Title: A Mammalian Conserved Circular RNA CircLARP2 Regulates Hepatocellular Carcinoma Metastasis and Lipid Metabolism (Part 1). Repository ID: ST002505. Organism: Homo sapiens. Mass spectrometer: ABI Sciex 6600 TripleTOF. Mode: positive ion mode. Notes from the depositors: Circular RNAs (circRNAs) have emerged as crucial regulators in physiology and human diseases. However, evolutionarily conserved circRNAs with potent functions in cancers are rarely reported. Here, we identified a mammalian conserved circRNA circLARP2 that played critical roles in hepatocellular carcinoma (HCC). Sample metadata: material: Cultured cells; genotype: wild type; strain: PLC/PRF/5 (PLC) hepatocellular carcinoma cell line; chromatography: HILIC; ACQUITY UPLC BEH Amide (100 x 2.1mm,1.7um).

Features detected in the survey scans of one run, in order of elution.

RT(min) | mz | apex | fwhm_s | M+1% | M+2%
6.42 | 98.983 | 2.9e3 | 5 | - | -
6.42 | 858.400 | 2.9e3 | 3 | - | -
6.42 | 690.137 | 2.9e3 | 4 | - | -
6.42 | 849.476 | 2.8e3 | 5 | - | -
6.42 | 713.893 | 2.7e3 | 4 | - | -
6.42 | 497.268 | 2.6e3 | 5 | - | -
6.42 | 62.060 | 2.6e3 | 5 | - | -
6.42 | 752.075 | 2.6e3 | 4 | - | -
6.42 | 837.384 | 2.6e3 | 5 | - | -
6.42 | 173.019 | 2.5e3 | 5 | - | -
6.42 | 981.092 | 2.5e3 | 4 | - | -
6.42 | 491.049 | 2.3e3 | 4 | - | -
6.44 | 405.207 | 1.4e4 | 5 | 17 | -
6.44 | 617.260 | 9.5e3 | 4 | 31 | -
6.44 | 477.211 | 3.5e3 | 2 | - | -
6.44 | 230.112 | 3.2e3 | 3 | - | -
6.44 | 941.461 | 3.2e3 | 9 | 51 | -
6.44 | 543.287 | 2.5e3 | 5 | - | -
6.44 | 166.054 | 2.3e3 | 7 | - | -
6.45 | 332.146 | 2.0e4 | 5 | 14 | -
6.45 | 341.143 | 6.9e3 | 6 | - | -
6.45 | 665.329 | 5.4e3 | 6 | 42 | -
6.45 | 361.138 | 3.7e3 | 14 | 37 | -
6.46 | 354.126 | 1.6e4 | 5 | - | -
6.46 | 435.206 | 3.8e3 | 5 | - | -
6.46 | 697.859 | 3.4e3 | 20 | - | -
6.46 | 235.656 | 3.4e3 | 7 | - | -
6.46 | 370.098 | 3.2e3 | 5 | - | -
6.47 | 471.234 | 3.0e3 | 6 | 52 | -
6.49 | 365.104 | 1.8e4 | 15 | 15 | -
6.49 | 340.060 | 1.0e4 | 4 | 14 | -
6.49 | 695.343 | 3.7e3 | 17 | 55 | -
6.49 | 362.041 | 2.9e3 | 3 | - | -
6.50 | 381.077 | 1.1e4 | 7 | 16 | -
6.50 | 132.076 | 8.4e3 | 53 | - | -
6.50 | 803.404 | 4.7e3 | 6 | 36 | -
6.51 | 658.058 | 4.4e3 | 4 | 26 | -
6.54 | 696.857 | 8.0e3 | 17 | 74 | -
6.54 | 283.041 | 5.6e3 | 8 | 14 | -
6.54 | 200.038 | 4.6e3 | 11 | - | -
6.54 | 383.162 | 3.6e3 | 6 | - | -
6.54 | 250.057 | 3.1e3 | 11 | - | -
6.54 | 402.210 | 2.5e3 | 11 | - | -
6.54 | 138.102 | 2.5e3 | 38 | - | -
6.54 | 338.342 | 2.4e3 | 13 | - | -
6.55 | 696.851 | 6.5e3 | 10 | 91 | -
6.55 | 278.184 | 6.5e3 | 8 | 29 | -
6.55 | 602.358 | 6.4e3 | 5 | 37 | -
6.55 | 200.040 | 5.1e3 | 6 | - | -
6.55 | 276.154 | 4.4e3 | 5 | - | -
6.55 | 367.116 | 3.7e3 | 11 | - | -
6.55 | 716.734 | 2.8e3 | 6 | 125 | -
6.55 | 216.013 | 2.7e3 | 7 | - | -
6.56 | 401.212 | 9.2e3 | 6 | - | -
6.56 | 111.055 | 5.8e3 | 19 | - | -
6.56 | 338.338 | 2.8e3 | 14 | - | -
6.56 | 998.485 | 2.4e3 | 14 | 65 | -
6.57 | 383.082 | 2.4e3 | 11 | - | -
6.57 | 500.249 | 2.3e3 | 8 | 42 | -
6.57 | 608.286 | 2.3e3 | 6 | - | -
6.59 | 212.052 | 2.1e4 | 4 | - | -
6.59 | 190.070 | 1.6e4 | 4 | 10 | -
6.59 | 176.091 | 9.8e3 | 5 | 11 | -
6.59 | 255.062 | 7.3e3 | 5 | - | -
6.59 | 248.113 | 3.4e3 | 5 | - | -
6.59 | 287.067 | 2.3e3 | 7 | - | -
6.60 | 172.060 | 9.9e3 | 4 | - | -
6.60 | 265.082 | 9.3e3 | 3 | 14 | -
6.60 | 701.864 | 4.4e3 | 5 | 63 | -
6.60 | 234.034 | 3.0e3 | 4 | - | -
6.60 | 510.737 | 2.6e3 | 7 | 72 | -
6.61 | 519.762 | 5.3e3 | 17 | 69 | -
6.61 | 602.290 | 5.2e3 | 8 | 85 | -
6.61 | 602.040 | 4.4e3 | 4 | 108 | -
6.61 | 602.538 | 4.2e3 | 7 | 68 | -
6.61 | 291.066 | 2.6e3 | 9 | - | -
6.61 | 1004.935 | 2.4e3 | 7 | 109 | -
6.63 | 733.312 | 2.8e3 | 5 | 66 | -
6.64 | 192.024 | 6.4e3 | 8 | - | -
6.64 | 383.039 | 2.4e3 | 4 | - | -
6.64 | 442.174 | 2.2e3 | 6 | - | -
6.65 | 802.380 | 1.3e4 | 11 | 116 | -
6.65 | 722.318 | 6.5e3 | 5 | 76 | -
6.65 | 81.044 | 4.6e3 | 9 | - | -
6.65 | 256.093 | 4.5e3 | 7 | - | -
6.65 | 292.175 | 4.2e3 | 7 | 36 | -
6.65 | 626.356 | 4.0e3 | 10 | 31 | -
6.65 | 420.196 | 2.8e3 | 7 | - | -
6.65 | 388.227 | 2.7e3 | 10 | 38 | -
6.65 | 109.735 | 2.5e3 | 7 | - | -
6.65 | 383.090 | 2.3e3 | 11 | - | -
6.65 | 301.148 | 2.2e3 | 8 | - | -
6.66 | 93.044 | 1.9e4 | 7 | 7 | -
6.66 | 95.059 | 1.3e4 | 7 | - | -
6.66 | 583.341 | 8.4e3 | 7 | 36 | -
6.66 | 213.097 | 5.8e3 | 7 | 15 | -
6.66 | 329.144 | 5.5e3 | 10 | - | -
6.66 | 246.180 | 4.5e3 | 10 | - | -
6.66 | 82.052 | 4.2e3 | 9 | - | -
6.66 | 131.033 | 4.1e3 | 5 | - | -
6.66 | 155.598 | 3.7e3 | 8 | - | -
6.66 | 331.208 | 3.2e3 | 6 | - | -
6.66 | 447.168 | 2.8e3 | 4 | - | -
6.66 | 288.119 | 2.2e3 | 4 | - | -
6.68 | 377.201 | 1.8e4 | 4 | - | -
6.68 | 399.141 | 1.0e4 | 11 | 20 | -
6.68 | 220.017 | 8.7e3 | 5 | - | -
6.68 | 419.111 | 7.0e3 | 5 | 26 | -
6.68 | 329.141 | 6.6e3 | 10 | - | -
6.68 | 391.191 | 6.4e3 | 5 | 26 | -
6.68 | 246.077 | 4.4e3 | 8 | - | -
6.68 | 85.028 | 3.9e3 | 5 | - | -
6.68 | 587.805 | 3.7e3 | 3 | 87 | -
6.68 | 170.043 | 3.3e3 | 5 | - | -
6.68 | 403.227 | 3.1e3 | 5 | - | -
6.68 | 389.050 | 3.0e3 | 8 | - | -
6.68 | 152.030 | 2.8e3 | 6 | - | -
6.68 | 169.070 | 2.4e3 | 7 | - | -
6.68 | 713.362 | 2.4e3 | 8 | 49 | -
6.68 | 343.230 | 2.3e3 | 7 | - | -
6.68 | 126.101 | 2.3e3 | 10 | - | -
6.68 | 147.607 | 2.3e3 | 6 | - | -
6.68 | 498.264 | 2.3e3 | 6 | - | -
6.69 | 175.118 | 1.4e4 | 40 | - | -
6.69 | 176.055 | 9.4e3 | 4 | - | -
6.69 | 158.044 | 9.1e3 | 5 | - | -
6.69 | 480.258 | 3.8e3 | 10 | 34 | -
6.69 | 88.038 | 3.6e3 | 4 | - | -
6.69 | 862.397 | 3.3e3 | 6 | 46 | -
6.69 | 116.033 | 3.1e3 | 4 | - | -
6.69 | 367.194 | 3.1e3 | 7 | - | -
6.69 | 423.754 | 3.0e3 | 5 | - | -
6.69 | 345.123 | 3.0e3 | 8 | - | -
6.69 | 685.277 | 2.5e3 | 11 | - | -
6.70 | 373.203 | 7.7e3 | 6 | 24 | -
6.70 | 299.085 | 5.6e3 | 3 | - | -
6.70 | 769.367 | 4.9e3 | 4 | 107 | -
6.70 | 783.391 | 4.3e3 | 3 | - | -
6.70 | 276.164 | 4.3e3 | 9 | - | -
6.70 | 277.100 | 3.9e3 | 3 | - | -
6.70 | 845.489 | 3.5e3 | 7 | 59 | -
6.70 | 416.260 | 3.3e3 | 7 | - | -
6.70 | 287.134 | 3.0e3 | 4 | - | -
6.70 | 380.125 | 2.9e3 | 3 | - | -
6.70 | 333.056 | 2.8e3 | 8 | - | -
6.70 | 966.419 | 2.8e3 | 5 | - | -
6.70 | 840.418 | 2.7e3 | 5 | 45 | -
6.70 | 402.242 | 2.6e3 | 10 | - | -
6.70 | 112.085 | 2.3e3 | 9 | - | -
6.71 | 429.158 | 2.0e4 | 4 | - | -
6.71 | 445.130 | 1.1e4 | 4 | 20 | -
6.71 | 271.035 | 1.1e4 | 5 | - | -
6.71 | 233.076 | 1.0e4 | 4 | - | -
6.71 | 848.447 | 4.8e3 | 4 | 51 | -
6.71 | 603.244 | 4.4e3 | 4 | - | -
6.71 | 407.175 | 3.7e3 | 4 | - | -
6.71 | 870.426 | 3.6e3 | 4 | 52 | -
6.71 | 473.279 | 2.5e3 | 7 | - | -
6.71 | 233.110 | 2.4e3 | 5 | - | -
6.71 | 250.092 | 2.4e3 | 22 | - | -
6.72 | 429.154 | 1.6e4 | 6 | - | -
6.72 | 458.231 | 8.5e3 | 6 | 20 | -
6.72 | 313.112 | 6.4e3 | 4 | 25 | -
6.72 | 608.314 | 3.9e3 | 7 | 43 | -
6.72 | 129.102 | 2.7e3 | 10 | - | -
6.72 | 185.077 | 2.5e3 | 19 | - | -
6.74 | 417.207 | 1.6e4 | 4 | 22 | -
6.74 | 949.428 | 6.9e3 | 4 | 43 | -
6.74 | 808.139 | 4.0e3 | 5 | 33 | -
6.74 | 243.024 | 2.7e3 | 3 | - | -
6.74 | 965.401 | 2.4e3 | 6 | - | -
6.75 | 786.159 | 9.6e3 | 5 | 36 | -
6.75 | 262.127 | 7.1e3 | 5 | - | -
6.75 | 355.153 | 5.1e3 | 8 | 19 | -
6.75 | 301.041 | 4.6e3 | 3 | - | -
6.75 | 348.069 | 4.0e3 | 5 | - | -
6.75 | 439.099 | 3.9e3 | 5 | - | -
6.76 | 333.175 | 1.6e4 | 5 | 19 | -
6.76 | 263.085 | 1.4e4 | 5 | - | -
6.76 | 264.088 | 4.4e3 | 30 | - | -
6.76 | 245.075 | 3.5e3 | 5 | - | -
6.76 | 307.048 | 2.6e3 | 4 | - | -
6.79 | 791.360 | 9.1e3 | 7 | 39 | -
6.79 | 807.332 | 3.9e3 | 7 | 41 | -
6.79 | 337.086 | 2.9e3 | 5 | - | -
6.79 | 290.133 | 2.3e3 | 10 | - | -
6.80 | 260.170 | 1.4e4 | 13 | 13 | -
6.80 | 474.253 | 2.3e3 | 8 | 35 | -
6.81 | 635.096 | 3.9e3 | 4 | - | -
6.83 | 666.128 | 5.8e3 | 5 | 30 | -
6.83 | 399.774 | 5.1e3 | 9 | 51 | -
6.84 | 476.234 | 2.7e3 | 4 | - | -
6.84 | 437.182 | 2.4e3 | 4 | - | -
6.84 | 242.077 | 2.3e3 | 7 | - | -
6.85 | 304.110 | 1.4e4 | 7 | - | -
6.85 | 430.226 | 4.9e3 | 5 | 24 | -
6.85 | 233.112 | 4.3e3 | 5 | - | -
6.85 | 375.152 | 2.3e3 | 4 | - | -
6.85 | 798.539 | 2.3e3 | 10 | 43 | -
6.87 | 171.076 | 1.8e4 | 4 | - | -
